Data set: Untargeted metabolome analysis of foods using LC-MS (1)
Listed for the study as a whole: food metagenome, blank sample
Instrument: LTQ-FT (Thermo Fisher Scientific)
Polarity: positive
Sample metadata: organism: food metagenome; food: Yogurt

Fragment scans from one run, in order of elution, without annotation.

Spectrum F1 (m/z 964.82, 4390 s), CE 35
935.196 [999]
901.627 [373]
900.727 [622]
900.048 [241]
896.287 [542]
877.662 [498]
669.365 [218]
523.532 [435]
454.402 [204]
361.175 [417]

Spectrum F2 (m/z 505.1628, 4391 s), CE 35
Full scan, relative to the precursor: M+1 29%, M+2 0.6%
253.199 [999]

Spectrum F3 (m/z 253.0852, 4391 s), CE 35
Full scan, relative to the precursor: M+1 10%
239.177 [131]
238.128 [209]
226.235 [63]
225.129 [105]
198.208 [39]
183.170 [30]
152.104 [151]
150.996 [999]
129.014 [79]

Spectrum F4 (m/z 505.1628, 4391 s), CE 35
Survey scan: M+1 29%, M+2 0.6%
488.444 [131]
484.358 [46]
407.394 [38]
379.701 [51]
347.278 [49]
329.186 [106]
291.306 [47]
254.163 [999]
253.125 [966]
246.144 [54]

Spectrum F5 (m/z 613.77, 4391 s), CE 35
596.130 [253]
595.167 [568]
569.596 [108]
567.271 [307]
486.689 [93]
362.183 [223]
361.046 [999]
345.140 [94]
315.317 [147]
253.149 [201]

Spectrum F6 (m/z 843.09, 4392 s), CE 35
834.278 [112]
761.862 [267]
708.047 [281]
591.237 [546]
590.337 [999]
589.468 [862]
546.978 [152]
464.510 [185]
337.936 [154]
310.867 [216]

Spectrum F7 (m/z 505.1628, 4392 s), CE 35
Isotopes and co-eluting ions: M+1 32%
253.073 [999]

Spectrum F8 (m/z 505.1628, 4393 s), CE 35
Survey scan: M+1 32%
488.404 [72]
462.180 [38]
436.033 [48]
411.322 [88]
406.875 [55]
398.385 [48]
396.286 [46]
345.423 [111]
254.184 [966]
253.149 [999]

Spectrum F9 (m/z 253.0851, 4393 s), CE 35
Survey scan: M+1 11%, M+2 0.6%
240.236 [84]
239.111 [447]
226.177 [220]
198.147 [70]
186.227 [98]
168.134 [86]
152.958 [177]
152.032 [999]
151.040 [956]
129.946 [83]

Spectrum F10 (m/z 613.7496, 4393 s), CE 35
596.050 [104]
595.216 [167]
590.081 [80]
568.661 [149]
567.261 [67]
558.498 [61]
536.252 [130]
360.999 [999]
315.165 [254]
253.115 [98]

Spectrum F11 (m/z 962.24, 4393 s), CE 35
926.962 [284]
925.809 [484]
920.747 [745]
916.312 [608]
889.724 [793]
844.210 [262]
727.323 [286]
710.252 [999]
523.306 [273]
324.884 [219]

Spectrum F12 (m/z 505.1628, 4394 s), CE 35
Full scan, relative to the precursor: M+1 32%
496.810 [151]
488.219 [88]
487.181 [74]
484.366 [55]
470.481 [76]
380.770 [82]
312.879 [64]
303.236 [59]
254.083 [999]
253.175 [506]

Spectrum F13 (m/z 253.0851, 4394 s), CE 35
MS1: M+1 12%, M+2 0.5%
239.058 [429]
227.255 [78]
226.063 [269]
198.185 [80]
186.150 [79]
168.135 [72]
152.937 [225]
152.048 [999]
150.998 [954]
130.003 [124]

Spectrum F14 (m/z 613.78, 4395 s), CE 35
596.002 [260]
595.023 [451]
590.658 [167]
568.246 [167]
567.260 [321]
362.181 [136]
361.097 [999]
344.212 [198]
315.167 [247]
253.205 [209]

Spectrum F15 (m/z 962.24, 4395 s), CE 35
952.663 [505]
938.791 [957]
883.437 [999]
882.829 [944]
769.753 [814]
742.622 [796]
710.435 [943]
672.431 [292]
477.207 [380]
302.949 [501]

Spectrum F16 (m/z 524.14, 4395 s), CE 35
418.396 [24]
398.811 [340]
398.203 [999]

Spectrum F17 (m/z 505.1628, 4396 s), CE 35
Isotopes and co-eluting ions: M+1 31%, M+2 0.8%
491.887 [175]
477.544 [162]
461.441 [239]
438.655 [171]
435.480 [182]
349.178 [247]
255.151 [999]
254.189 [889]
253.097 [333]
201.773 [202]

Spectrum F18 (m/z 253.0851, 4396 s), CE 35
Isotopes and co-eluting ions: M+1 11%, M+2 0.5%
240.098 [114]
239.068 [475]
226.149 [196]
198.138 [140]
167.999 [82]
152.954 [248]
152.031 [999]
151.038 [867]
129.994 [129]
129.063 [91]

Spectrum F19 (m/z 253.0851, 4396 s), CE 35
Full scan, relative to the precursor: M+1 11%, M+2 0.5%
239.151 [142]
238.059 [257]
225.145 [124]
197.163 [74]
194.051 [55]
154.933 [59]
152.050 [106]
150.983 [999]
130.043 [51]
128.972 [184]

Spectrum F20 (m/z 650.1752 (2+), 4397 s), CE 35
525.755 [40]
525.116 [999]
524.480 [484]

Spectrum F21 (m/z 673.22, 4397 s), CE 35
655.404 [999]
636.516 [105]
605.505 [303]
564.951 [168]
546.654 [811]
458.259 [117]
421.387 [438]
400.305 [190]
353.392 [149]
255.210 [167]

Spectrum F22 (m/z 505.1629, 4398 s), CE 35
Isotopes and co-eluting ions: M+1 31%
490.712 [205]
484.737 [350]
444.415 [243]
421.226 [378]
375.969 [194]
353.311 [194]
275.221 [431]
255.129 [999]
254.179 [956]
253.077 [435]

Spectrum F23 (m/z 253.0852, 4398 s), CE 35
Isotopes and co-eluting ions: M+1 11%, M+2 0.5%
238.154 [137]
226.080 [37]
225.117 [46]
190.198 [45]
184.990 [48]
182.884 [34]
179.176 [50]
152.003 [111]
151.021 [999]
129.056 [120]

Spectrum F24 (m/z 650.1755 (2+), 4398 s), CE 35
524.941 [999]

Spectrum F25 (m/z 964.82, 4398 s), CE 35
946.283 [421]
935.499 [999]
920.667 [314]
827.723 [239]
744.790 [166]
742.464 [129]
733.099 [182]
725.269 [229]
713.082 [131]
655.606 [109]

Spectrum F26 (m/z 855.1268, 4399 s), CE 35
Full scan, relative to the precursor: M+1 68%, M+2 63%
836.464 [112]
798.565 [346]
770.462 [783]
729.355 [315]
667.372 [125]
619.647 [155]
603.160 [999]
602.346 [266]
413.059 [183]
361.392 [115]

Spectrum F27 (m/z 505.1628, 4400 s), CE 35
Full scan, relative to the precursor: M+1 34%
488.821 [999]
486.422 [496]
447.425 [330]
439.366 [855]
419.497 [320]
405.276 [214]
341.288 [283]
255.106 [738]
254.262 [386]
252.981 [586]

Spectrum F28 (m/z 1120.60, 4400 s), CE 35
948.433 [999]

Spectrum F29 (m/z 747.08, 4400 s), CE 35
739.707 [999]
732.006 [517]
724.564 [649]
643.566 [774]
620.577 [814]
619.453 [650]
617.934 [701]
603.363 [519]
509.417 [563]
495.214 [728]

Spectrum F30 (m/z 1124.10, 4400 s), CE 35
965.991 [243]
946.273 [999]
903.932 [219]
893.744 [212]
892.279 [176]
870.243 [568]
446.295 [315]
329.353 [146]

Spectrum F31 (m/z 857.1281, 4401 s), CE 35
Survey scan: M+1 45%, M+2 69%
741.151 [101]
730.849 [165]
729.893 [110]
646.275 [90]
606.264 [250]
605.049 [999]
604.145 [650]
603.021 [121]
451.124 [107]
353.244 [135]

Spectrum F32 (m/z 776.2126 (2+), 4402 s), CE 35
1105.792 [873]
1048.094 [229]
759.344 [720]
758.490 [254]
742.904 [420]
655.409 [184]
650.394 [232]
600.767 [166]
524.295 [999]
506.382 [378]

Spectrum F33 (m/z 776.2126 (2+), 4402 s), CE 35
1048.089 [393]
825.830 [679]
757.271 [846]
741.256 [762]
736.754 [525]
722.349 [639]
655.570 [444]
620.903 [999]
522.500 [554]
439.287 [407]

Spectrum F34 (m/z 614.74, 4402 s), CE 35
597.275 [433]
596.164 [999]
554.378 [228]
539.188 [185]
517.290 [238]
498.423 [223]
488.222 [323]
427.083 [149]
363.055 [903]
362.121 [176]

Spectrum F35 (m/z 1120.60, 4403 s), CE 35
1075.912 [760]
819.654 [436]
766.260 [999]

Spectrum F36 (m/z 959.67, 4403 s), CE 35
920.863 [196]
913.083 [999]
900.299 [94]
849.594 [149]
814.800 [174]
707.312 [496]
706.599 [457]
691.752 [433]
578.143 [199]

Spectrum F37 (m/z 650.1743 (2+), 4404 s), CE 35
524.181 [999]
398.093 [35]

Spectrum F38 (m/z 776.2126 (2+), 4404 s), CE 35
1516.295 [300]
1105.822 [496]
1105.091 [397]
942.232 [535]
792.971 [438]
737.402 [776]
736.736 [924]
662.147 [416]
525.128 [999]
400.344 [342]

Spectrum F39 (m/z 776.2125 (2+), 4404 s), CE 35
1293.464 [236]
1202.724 [288]
1108.889 [401]
790.693 [316]
758.457 [432]
749.263 [587]
657.008 [405]
536.014 [519]
517.923 [999]
266.276 [738]

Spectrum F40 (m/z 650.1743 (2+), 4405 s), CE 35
524.196 [999]

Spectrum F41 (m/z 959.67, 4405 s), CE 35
941.904 [286]
922.008 [481]
919.098 [648]
737.914 [475]
706.696 [999]
689.153 [95]
465.304 [102]
429.892 [311]
312.122 [138]
284.869 [246]

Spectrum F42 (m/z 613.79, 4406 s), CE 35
592.920 [280]
569.766 [394]
568.123 [999]
553.336 [293]
534.034 [470]
487.749 [446]
480.399 [333]
465.353 [287]
361.047 [276]
315.024 [419]

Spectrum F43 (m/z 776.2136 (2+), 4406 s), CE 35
1049.360 [500]
1048.510 [471]
761.415 [706]
753.388 [606]
740.272 [422]
736.989 [999]
681.260 [376]
581.144 [440]
551.294 [345]
524.546 [439]

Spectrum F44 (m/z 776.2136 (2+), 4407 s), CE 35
1361.616 [201]
1346.561 [129]
1048.733 [999]
1004.718 [102]
736.767 [125]
730.187 [169]
655.052 [160]
650.189 [343]
524.401 [252]
434.286 [135]

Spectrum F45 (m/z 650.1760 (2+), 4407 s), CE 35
524.108 [999]
398.217 [61]

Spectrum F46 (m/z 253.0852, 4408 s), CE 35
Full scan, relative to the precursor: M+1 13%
238.118 [242]
226.101 [48]
225.199 [57]
206.850 [47]
197.132 [56]
185.104 [54]
166.930 [61]
151.980 [58]
151.035 [999]
128.983 [91]

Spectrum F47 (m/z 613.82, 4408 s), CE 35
596.574 [421]
595.656 [559]
577.089 [999]
567.320 [984]
553.308 [244]
551.684 [430]
509.345 [233]
493.395 [260]
360.914 [442]
253.039 [344]

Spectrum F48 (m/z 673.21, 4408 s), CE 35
656.381 [285]
655.124 [999]
649.573 [177]
611.619 [282]
571.291 [185]
546.725 [330]
525.180 [265]
487.522 [183]
421.685 [216]
267.797 [535]

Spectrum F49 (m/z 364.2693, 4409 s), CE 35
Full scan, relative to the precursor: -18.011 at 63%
347.185 [432]
346.276 [241]
329.203 [139]
314.062 [103]
305.175 [999]
247.112 [92]
211.212 [58]
197.034 [102]
163.089 [57]
149.142 [94]

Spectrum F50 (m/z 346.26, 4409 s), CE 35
329.156 [644]
328.166 [999]
310.376 [191]
297.353 [170]
293.258 [425]
279.214 [123]
275.277 [383]
253.241 [235]
233.281 [125]
173.181 [229]

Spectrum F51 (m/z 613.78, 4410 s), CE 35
596.534 [810]
595.284 [989]
559.406 [406]
553.252 [597]
535.658 [723]
525.541 [999]
514.187 [466]
463.376 [356]
425.149 [377]
398.061 [319]

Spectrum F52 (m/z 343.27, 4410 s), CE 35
325.248 [999]

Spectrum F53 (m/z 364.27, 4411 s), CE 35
347.190 [797]
346.115 [276]
337.195 [116]
322.689 [139]
305.079 [999]
294.898 [57]
245.039 [70]
203.052 [83]
197.207 [47]
192.993 [43]

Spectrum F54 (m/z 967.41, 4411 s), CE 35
957.859 [521]
944.805 [719]
925.014 [999]
923.587 [454]
921.404 [220]
887.531 [863]
830.535 [209]
795.526 [177]
742.643 [791]
423.663 [308]

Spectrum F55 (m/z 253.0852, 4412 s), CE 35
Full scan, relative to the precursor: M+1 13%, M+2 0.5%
239.217 [34]
238.153 [145]
235.095 [21]
225.243 [92]
198.127 [22]
185.165 [35]
152.149 [50]
151.012 [999]
147.163 [20]
129.069 [94]

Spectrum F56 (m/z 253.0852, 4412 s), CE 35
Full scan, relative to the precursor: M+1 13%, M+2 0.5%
238.903 [58]
238.044 [192]
226.051 [76]
225.139 [119]
197.107 [73]
182.948 [33]
169.162 [31]
151.985 [188]
150.977 [999]
129.065 [109]

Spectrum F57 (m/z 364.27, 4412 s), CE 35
347.243 [984]
346.239 [584]
330.163 [90]
323.135 [91]
305.241 [999]
300.933 [98]
259.310 [97]
241.223 [91]
212.911 [108]
137.037 [127]

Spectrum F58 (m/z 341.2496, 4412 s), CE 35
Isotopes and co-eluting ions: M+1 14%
325.267 [999]
307.168 [42]
255.155 [20]

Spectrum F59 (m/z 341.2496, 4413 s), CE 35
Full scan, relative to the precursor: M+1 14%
323.291 [999]
305.184 [47]
299.252 [28]
247.221 [45]
245.166 [21]
158.988 [20]

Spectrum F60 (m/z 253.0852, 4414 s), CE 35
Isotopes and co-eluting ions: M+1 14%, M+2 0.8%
239.268 [35]
238.168 [197]
226.247 [29]
225.180 [135]
197.182 [34]
185.159 [33]
167.086 [28]
152.055 [148]
151.016 [999]
128.991 [80]

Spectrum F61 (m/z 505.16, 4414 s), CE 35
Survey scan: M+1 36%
488.385 [34]
486.810 [110]
485.237 [32]
469.187 [43]
419.170 [20]
253.208 [999]

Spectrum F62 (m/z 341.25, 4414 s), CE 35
323.284 [999]
305.320 [38]
247.113 [65]
173.133 [23]
157.106 [31]
151.140 [26]

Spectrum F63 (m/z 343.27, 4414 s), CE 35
325.242 [999]
323.922 [37]
307.269 [50]

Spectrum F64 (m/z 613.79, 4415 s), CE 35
595.643 [999]
592.837 [356]
577.462 [400]
516.497 [843]
475.280 [213]
431.374 [242]
376.110 [454]
367.120 [633]
307.226 [420]
248.944 [312]

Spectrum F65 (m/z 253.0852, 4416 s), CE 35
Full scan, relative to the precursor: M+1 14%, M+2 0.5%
239.078 [78]
238.123 [216]
225.184 [77]
197.048 [50]
185.086 [33]
179.118 [49]
167.138 [37]
152.011 [133]
150.976 [999]
129.060 [75]

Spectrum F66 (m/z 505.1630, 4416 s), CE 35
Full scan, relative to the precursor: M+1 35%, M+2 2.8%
487.377 [91]
486.528 [85]
468.849 [56]
464.844 [50]
445.126 [25]
400.001 [40]
362.391 [27]
312.869 [30]
253.077 [999]
233.116 [34]

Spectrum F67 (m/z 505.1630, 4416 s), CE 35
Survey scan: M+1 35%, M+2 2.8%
487.970 [440]
460.555 [147]
416.239 [391]
405.237 [305]
364.221 [118]
349.384 [242]
312.793 [443]
254.191 [779]
253.275 [999]
213.002 [151]

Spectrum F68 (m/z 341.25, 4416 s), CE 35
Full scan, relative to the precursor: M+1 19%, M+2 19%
323.273 [999]
255.247 [27]
247.265 [50]
211.203 [22]
203.246 [28]
188.996 [24]
183.101 [24]
135.051 [37]

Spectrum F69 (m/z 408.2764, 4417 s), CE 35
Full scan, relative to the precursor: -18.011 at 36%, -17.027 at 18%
391.351 [84]
390.448 [999]
378.367 [86]
377.080 [54]
372.962 [86]
366.056 [59]
362.269 [85]
294.908 [131]
271.175 [90]
197.147 [58]

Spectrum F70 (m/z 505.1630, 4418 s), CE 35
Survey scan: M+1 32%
487.866 [96]
487.109 [113]
486.233 [86]
468.739 [52]
427.203 [46]
417.362 [77]
388.949 [52]
275.260 [50]
255.107 [69]
253.161 [999]

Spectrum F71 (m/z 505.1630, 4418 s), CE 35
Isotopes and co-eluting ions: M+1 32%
497.084 [159]
488.060 [124]
460.228 [183]
447.369 [97]
429.720 [102]
389.049 [96]
385.349 [280]
312.984 [126]
254.153 [415]
253.113 [999]

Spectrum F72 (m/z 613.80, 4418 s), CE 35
605.348 [304]
595.449 [999]
594.500 [373]
567.169 [150]
553.459 [270]
539.212 [250]
492.885 [208]
489.946 [268]
335.177 [160]
219.056 [159]

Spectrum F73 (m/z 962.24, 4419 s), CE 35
944.270 [480]
868.495 [575]
832.548 [202]
830.425 [272]
829.568 [106]
801.372 [621]
782.334 [999]
752.385 [362]
635.094 [474]

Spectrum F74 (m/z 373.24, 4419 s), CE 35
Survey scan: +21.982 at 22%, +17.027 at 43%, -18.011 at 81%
355.941 [55]
355.241 [999]
337.287 [137]
327.154 [63]
281.316 [70]
279.233 [204]
225.241 [53]
211.197 [42]
198.869 [57]
187.095 [78]

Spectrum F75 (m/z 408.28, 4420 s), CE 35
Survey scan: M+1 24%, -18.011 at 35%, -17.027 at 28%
399.391 [271]
391.324 [990]
389.788 [999]
376.892 [333]
373.234 [340]
372.389 [722]
362.240 [303]
341.226 [485]
337.287 [529]
267.283 [378]

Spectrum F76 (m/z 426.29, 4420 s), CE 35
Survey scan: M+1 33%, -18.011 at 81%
416.828 [481]
409.367 [193]
408.237 [999]
407.300 [138]
389.964 [408]
382.136 [141]
380.136 [140]
357.214 [146]
333.289 [233]
296.188 [250]

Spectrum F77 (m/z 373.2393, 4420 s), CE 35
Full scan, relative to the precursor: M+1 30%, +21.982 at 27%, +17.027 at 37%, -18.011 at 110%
364.226 [227]
355.252 [999]
339.169 [60]
337.215 [94]
328.098 [97]
327.176 [102]
281.074 [81]
279.313 [92]
265.325 [111]
241.172 [84]

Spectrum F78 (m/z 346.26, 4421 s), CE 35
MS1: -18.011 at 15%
329.250 [237]
328.239 [999]
315.259 [143]
310.304 [317]
297.346 [204]
293.218 [425]
275.329 [184]
241.172 [90]
223.221 [90]
135.011 [164]

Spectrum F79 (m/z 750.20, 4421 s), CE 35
731.904 [434]
728.690 [562]
719.497 [999]
684.506 [946]
673.556 [461]
610.548 [383]
575.357 [410]
525.518 [328]
425.846 [978]
313.014 [234]

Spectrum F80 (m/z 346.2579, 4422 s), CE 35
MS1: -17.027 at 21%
329.123 [400]
328.240 [999]
314.883 [163]
297.210 [157]
293.304 [452]
275.203 [317]
241.186 [375]
230.022 [136]
209.055 [132]
191.167 [283]

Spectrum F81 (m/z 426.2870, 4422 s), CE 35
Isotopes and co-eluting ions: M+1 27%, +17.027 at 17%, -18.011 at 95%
408.953 [144]
408.140 [999]
390.178 [92]
384.966 [135]
382.941 [84]
369.441 [82]
364.798 [129]
357.332 [94]
275.055 [96]
237.225 [119]

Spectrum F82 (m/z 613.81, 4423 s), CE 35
602.292 [393]
596.584 [402]
595.527 [999]
582.089 [255]
573.054 [245]
554.463 [274]
500.350 [264]
467.174 [242]
463.714 [252]
423.204 [278]

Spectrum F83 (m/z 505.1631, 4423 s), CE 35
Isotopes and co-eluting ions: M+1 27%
488.459 [663]
487.137 [562]
475.465 [280]
462.498 [339]
460.202 [668]
439.114 [379]
430.142 [241]
398.082 [417]
267.022 [212]
254.223 [999]

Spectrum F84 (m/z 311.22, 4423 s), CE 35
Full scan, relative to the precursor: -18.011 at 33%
293.228 [999]
275.264 [140]
265.150 [23]
253.243 [31]
225.255 [21]
211.258 [27]
197.187 [23]
183.019 [25]

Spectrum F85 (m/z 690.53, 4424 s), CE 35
655.382 [59]
654.198 [170]
633.745 [999]
559.368 [184]
557.536 [123]

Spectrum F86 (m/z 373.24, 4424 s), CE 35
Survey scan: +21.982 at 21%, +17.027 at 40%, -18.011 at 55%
355.316 [999]
337.359 [126]
328.851 [67]
327.300 [79]
317.162 [61]
285.233 [65]
279.328 [109]
242.942 [107]
183.123 [49]
169.117 [99]

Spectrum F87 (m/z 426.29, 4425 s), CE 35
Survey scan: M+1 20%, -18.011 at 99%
417.034 [184]
408.253 [999]
390.432 [150]
385.010 [70]
366.177 [50]
322.247 [47]
304.016 [81]
227.168 [76]
225.219 [57]
150.971 [84]

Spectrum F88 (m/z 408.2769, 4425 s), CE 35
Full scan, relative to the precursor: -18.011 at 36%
391.298 [430]
390.435 [999]
365.737 [157]
355.172 [188]
348.327 [282]
341.228 [109]
337.396 [187]
328.140 [99]
319.025 [133]
225.059 [149]

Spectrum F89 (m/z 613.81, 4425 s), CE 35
602.052 [535]
596.431 [737]
595.537 [999]
578.176 [902]
553.183 [334]
497.182 [291]
491.185 [348]
485.574 [379]
423.186 [303]
384.391 [388]

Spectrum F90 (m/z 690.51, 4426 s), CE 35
673.318 [597]
654.178 [941]
644.115 [636]
641.691 [653]
626.107 [700]
606.620 [949]
525.912 [742]
423.278 [798]
417.514 [999]
398.073 [493]

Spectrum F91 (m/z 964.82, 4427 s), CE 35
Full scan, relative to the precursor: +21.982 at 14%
935.202 [911]
920.283 [651]
911.369 [492]
910.373 [486]
908.521 [557]
906.837 [824]
882.725 [958]
851.133 [999]
796.613 [576]
743.596 [473]

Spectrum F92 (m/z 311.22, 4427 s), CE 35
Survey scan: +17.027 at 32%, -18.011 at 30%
293.193 [999]
275.260 [120]
253.102 [87]
251.292 [24]
239.160 [52]
233.167 [26]
225.118 [21]
185.233 [27]

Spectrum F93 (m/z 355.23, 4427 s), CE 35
338.322 [37]
337.264 [999]
336.171 [28]
332.295 [25]
327.094 [38]
313.738 [350]
296.871 [24]
295.190 [26]
261.227 [42]
243.109 [48]

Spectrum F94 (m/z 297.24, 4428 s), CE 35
279.126 [999]
265.333 [77]
261.261 [148]
255.139 [21]
241.005 [27]
239.253 [34]
197.068 [50]
195.221 [26]
94.944 [31]

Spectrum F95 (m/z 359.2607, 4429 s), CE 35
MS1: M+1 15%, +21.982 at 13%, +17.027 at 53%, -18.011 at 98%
341.211 [999]
323.327 [29]
315.168 [25]
299.117 [23]
271.192 [29]
265.180 [51]
251.255 [213]

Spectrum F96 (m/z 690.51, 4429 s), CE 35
673.214 [394]
636.333 [595]
635.434 [391]
620.108 [731]
614.580 [736]
569.429 [839]
380.163 [999]
359.898 [350]
359.034 [350]
268.263 [829]

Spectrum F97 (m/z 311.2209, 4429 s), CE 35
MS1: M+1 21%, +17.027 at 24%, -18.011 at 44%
293.192 [999]
283.998 [35]
274.933 [76]
253.117 [61]
251.132 [56]
239.246 [62]
211.007 [28]
195.225 [40]
175.091 [24]
149.068 [25]

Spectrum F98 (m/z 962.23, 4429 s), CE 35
927.173 [722]
898.754 [999]
833.256 [143]
831.829 [214]
733.242 [167]
727.914 [331]
695.386 [429]
575.036 [567]
467.379 [165]

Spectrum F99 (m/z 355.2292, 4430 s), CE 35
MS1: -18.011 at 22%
346.108 [25]
337.316 [999]
327.148 [38]
313.893 [284]
313.284 [70]
295.251 [23]
261.207 [47]
243.243 [31]
227.172 [30]
224.988 [32]

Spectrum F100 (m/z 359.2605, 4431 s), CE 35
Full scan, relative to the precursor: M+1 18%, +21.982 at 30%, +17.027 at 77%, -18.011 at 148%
342.287 [37]
341.405 [999]
340.701 [137]
313.193 [25]
309.196 [41]
265.335 [83]
255.190 [36]
251.180 [200]
247.272 [26]
159.007 [26]

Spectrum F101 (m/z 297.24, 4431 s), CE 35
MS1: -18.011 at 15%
279.302 [999]
278.692 [37]
265.176 [54]
261.184 [34]
239.160 [94]
237.157 [35]
219.251 [27]
197.079 [51]
183.203 [56]
169.158 [29]

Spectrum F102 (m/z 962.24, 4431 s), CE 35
942.732 [378]
936.763 [97]
932.840 [999]
897.645 [163]
847.749 [108]
743.415 [388]
727.298 [614]
542.102 [130]
444.888 [97]

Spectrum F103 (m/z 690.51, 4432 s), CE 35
680.210 [388]
672.323 [999]
654.027 [367]
644.179 [483]
637.329 [229]
630.637 [307]
574.150 [298]
435.879 [697]
352.998 [302]
273.126 [217]

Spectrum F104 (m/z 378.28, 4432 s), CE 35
361.038 [549]
360.152 [999]
342.988 [309]
342.300 [204]
337.183 [251]
308.978 [166]
288.798 [177]
231.237 [121]
165.141 [262]
123.140 [219]

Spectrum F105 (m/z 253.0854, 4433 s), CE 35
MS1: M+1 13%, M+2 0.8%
239.037 [38]
238.093 [270]
235.101 [66]
225.213 [216]
185.195 [46]
179.166 [52]
166.992 [78]
151.996 [62]
151.022 [999]
129.096 [133]

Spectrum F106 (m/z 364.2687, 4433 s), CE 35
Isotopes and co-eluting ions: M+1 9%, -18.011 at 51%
347.184 [862]
346.078 [662]
329.032 [240]
305.160 [999]
211.230 [168]
207.072 [245]
203.170 [308]
160.890 [177]
140.953 [368]
132.968 [197]

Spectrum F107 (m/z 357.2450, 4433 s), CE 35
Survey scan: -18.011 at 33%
342.173 [30]
341.232 [999]
326.303 [27]
323.135 [53]
320.872 [70]
315.232 [43]
291.047 [26]
265.302 [80]
251.166 [88]
178.884 [26]

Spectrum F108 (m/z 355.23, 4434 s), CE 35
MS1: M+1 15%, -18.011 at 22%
337.260 [999]
332.116 [22]
327.304 [42]
319.151 [21]
313.742 [380]
295.369 [24]
267.183 [63]
261.238 [32]
245.289 [21]
243.253 [40]

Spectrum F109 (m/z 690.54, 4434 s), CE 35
673.156 [506]
672.159 [478]
669.143 [859]
637.501 [999]
614.222 [796]
594.065 [866]
552.100 [619]
510.286 [459]
508.953 [475]
437.123 [522]

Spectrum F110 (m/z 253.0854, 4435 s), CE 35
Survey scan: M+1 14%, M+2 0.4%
239.291 [50]
238.021 [307]
235.092 [50]
225.161 [226]
197.061 [73]
166.958 [45]
166.181 [47]
152.072 [59]
150.988 [999]
128.955 [153]

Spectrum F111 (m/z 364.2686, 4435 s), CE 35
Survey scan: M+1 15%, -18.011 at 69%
346.867 [999]
345.774 [504]
317.871 [160]
305.188 [771]
295.145 [125]
279.022 [96]
203.172 [255]
185.116 [135]
153.044 [89]
123.095 [90]

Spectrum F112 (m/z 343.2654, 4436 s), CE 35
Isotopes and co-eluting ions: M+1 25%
325.265 [999]
307.283 [29]

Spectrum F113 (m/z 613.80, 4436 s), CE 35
596.242 [154]
595.360 [999]
586.970 [978]
550.271 [181]
461.565 [179]
433.503 [203]
397.423 [84]
365.326 [92]
309.017 [84]
156.013 [120]

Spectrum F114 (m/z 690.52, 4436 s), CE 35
672.460 [999]
633.007 [376]
629.325 [469]
595.683 [487]
592.202 [859]
564.523 [270]
563.807 [237]
418.926 [254]
340.051 [204]
307.360 [156]

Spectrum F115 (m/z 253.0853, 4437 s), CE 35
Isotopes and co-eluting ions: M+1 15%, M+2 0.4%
237.984 [105]
235.236 [229]
225.191 [128]
206.807 [55]
197.163 [158]
185.181 [61]
169.135 [68]
152.017 [57]
150.948 [999]
128.871 [72]

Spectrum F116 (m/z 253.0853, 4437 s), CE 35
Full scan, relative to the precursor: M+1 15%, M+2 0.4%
239.116 [70]
238.031 [149]
226.006 [56]
225.136 [177]
185.066 [85]
183.022 [83]
167.157 [50]
152.023 [206]
151.036 [999]
129.053 [81]

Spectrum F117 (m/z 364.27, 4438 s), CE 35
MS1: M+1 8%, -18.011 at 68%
347.230 [313]
346.216 [999]
333.058 [210]
329.051 [451]
320.183 [238]
305.250 [535]
299.183 [196]
295.089 [265]
277.217 [404]
224.200 [263]

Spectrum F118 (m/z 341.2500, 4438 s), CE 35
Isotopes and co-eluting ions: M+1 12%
323.253 [999]
247.296 [34]
163.133 [20]
147.074 [35]
135.029 [25]
